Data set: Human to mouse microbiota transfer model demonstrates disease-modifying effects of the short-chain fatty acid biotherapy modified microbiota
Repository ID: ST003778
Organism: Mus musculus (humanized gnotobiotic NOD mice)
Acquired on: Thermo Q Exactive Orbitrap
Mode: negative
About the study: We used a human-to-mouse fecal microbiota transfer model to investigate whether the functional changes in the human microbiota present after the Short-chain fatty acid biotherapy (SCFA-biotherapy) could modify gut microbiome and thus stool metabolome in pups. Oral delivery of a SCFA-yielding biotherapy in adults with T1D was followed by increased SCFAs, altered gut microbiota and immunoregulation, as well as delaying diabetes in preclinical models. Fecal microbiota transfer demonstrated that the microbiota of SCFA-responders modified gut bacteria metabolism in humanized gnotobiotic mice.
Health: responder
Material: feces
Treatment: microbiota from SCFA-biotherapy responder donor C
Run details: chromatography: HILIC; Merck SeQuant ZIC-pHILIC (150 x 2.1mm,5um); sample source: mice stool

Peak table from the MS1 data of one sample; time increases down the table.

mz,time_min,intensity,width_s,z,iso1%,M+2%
355.1025,5.44,3.5e5,56,-,-,-
279.0997,5.44,2.8e5,4,-,-,-
157.0506,5.45,3.4e5,8,-,-,-
485.2213,5.45,2.8e5,6,-,-,-
263.1290,5.45,2.5e5,8,-,-,-
196.0941,5.47,4.5e5,19,-,-,-
319.1307,5.47,3.3e5,13,-,-,-
361.1619,5.47,2.5e5,11,-,-,-
305.6262,5.48,3.5e5,15,-,-,-
424.2766,5.48,2.8e5,13,-,-,-
407.1764,5.48,2.7e5,11,-,-,-
169.0868,5.50,3.7e5,17,-,-,-
305.1058,5.50,3.1e5,15,-,-,-
301.1645,5.50,2.5e5,21,-,-,-
284.6475,5.51,5.3e5,10,-,-,-
323.1617,5.51,2.9e5,21,-,-,-
245.0483,5.51,2.8e5,14,-,-,-
232.0630,5.53,3.5e5,20,-,-,-
250.6592,5.56,5.3e5,20,-,-,-
569.3037,5.56,3.4e5,17,-,-,-
389.2530,5.56,2.5e5,8,-,-,-
295.6091,5.58,6.6e5,16,-,-,-
229.1557,5.59,4.9e5,18,-,-,-
389.1640,5.59,3.8e5,8,-,-,-
288.0560,5.59,3.1e5,5,-,-,-
528.2623,5.59,3.0e5,6,-,-,-
194.0784,5.61,3.7e5,9,-,-,-
321.0616,5.61,3.4e5,19,-,-,-
291.0869,5.61,3.2e5,37,-,-,-
446.1552,5.61,2.9e5,24,-,-,-
292.1186,5.61,2.9e5,13,-,-,-
199.0977,5.61,2.7e5,15,-,-,-
315.1812,5.61,2.7e5,16,-,-,-
239.0926,5.61,2.7e5,8,-,-,-
441.2146,5.61,2.6e5,7,-,-,-
345.2284,5.62,1.2e6,14,1,19,-
172.1108,5.62,4.4e5,5,-,-,-
277.1219,5.62,4.1e5,14,-,-,-
338.0885,5.62,3.3e5,8,-,-,-
319.1309,5.62,3.1e5,17,-,-,-
302.1479,5.62,2.7e5,22,-,-,-
304.0828,5.64,4.1e5,27,-,-,-
273.1346,5.64,3.6e5,31,-,-,-
360.2107,5.64,2.6e5,7,-,-,-
267.1235,5.65,3.8e5,33,-,-,-
262.1082,5.65,2.6e5,30,-,-,-
175.0975,5.67,3.6e5,38,-,-,-
308.0769,5.67,3.5e5,31,-,-,-
357.1909,5.67,3.2e5,24,-,-,-
421.2588,5.67,3.1e5,10,-,-,-
365.0866,5.67,3.0e5,46,-,-,-
278.0671,5.67,2.7e5,11,-,-,-
199.1086,5.67,2.7e5,14,-,-,-
229.1081,5.68,3.0e5,35,-,-,-
258.0982,5.68,2.8e5,39,-,-,-
90.9712,5.68,2.7e5,8,-,-,-
102.0641,5.70,2.7e5,11,-,-,-
390.1969,5.70,2.5e5,12,-,-,-
206.0460,5.71,2.6e5,24,-,-,-
265.0916,5.73,7.3e5,58,-,-,-
298.0694,5.73,6.0e5,64,-,-,-
316.0837,5.73,2.5e5,15,-,-,-
135.0450,5.74,6.0e5,84,-,-,-
216.0876,5.74,3.0e5,44,-,-,-
141.0556,5.76,3.1e5,47,-,-,-
305.6268,5.76,3.1e5,11,-,-,-
279.0993,5.77,2.5e5,36,-,-,-
143.0348,5.79,3.6e5,96,-,-,-
219.1236,5.79,2.9e5,39,-,-,-
239.1034,5.80,3.6e5,52,-,-,-
305.1261,5.82,8.6e5,16,-,-,-
155.0713,5.82,3.5e5,31,-,-,-
261.0765,5.82,2.8e5,29,-,-,-
115.0763,5.83,1.2e6,9,-,-,-
197.0819,5.83,2.9e5,44,-,-,-
273.0977,5.85,3.5e5,51,-,-,-
295.6092,5.86,6.1e5,10,-,-,-
367.1503,5.86,3.8e5,20,-,-,-
206.0821,5.86,3.4e5,15,-,-,-
283.1188,5.86,2.9e5,27,-,-,-
305.0871,5.86,2.6e5,30,-,-,-
540.2558,5.88,1.3e6,9,1,30,-
389.1927,5.88,1.1e6,13,-,-,-
261.1350,5.88,5.7e5,7,-,-,-
343.1024,5.88,4.7e5,45,-,-,-
194.0780,5.88,3.6e5,5,-,-,-
199.1085,5.88,3.5e5,14,-,-,-
301.0925,5.88,3.4e5,27,-,-,-
280.1188,5.88,3.0e5,27,-,-,-
275.0771,5.88,3.0e5,38,-,-,-
232.0629,5.88,2.9e5,22,-,-,-
380.0989,5.88,2.9e5,46,-,-,-
424.2779,5.88,2.9e5,17,-,-,-
314.1243,5.88,2.9e5,18,-,-,-
123.0086,5.88,2.6e5,22,-,-,-
253.0716,5.89,1.9e6,86,-,-,-
254.1025,5.89,1.3e6,29,-,-,-
381.1913,5.89,8.0e5,10,-,-,-
299.1271,5.89,4.4e5,36,-,-,-
263.0704,5.89,4.3e5,29,-,-,-
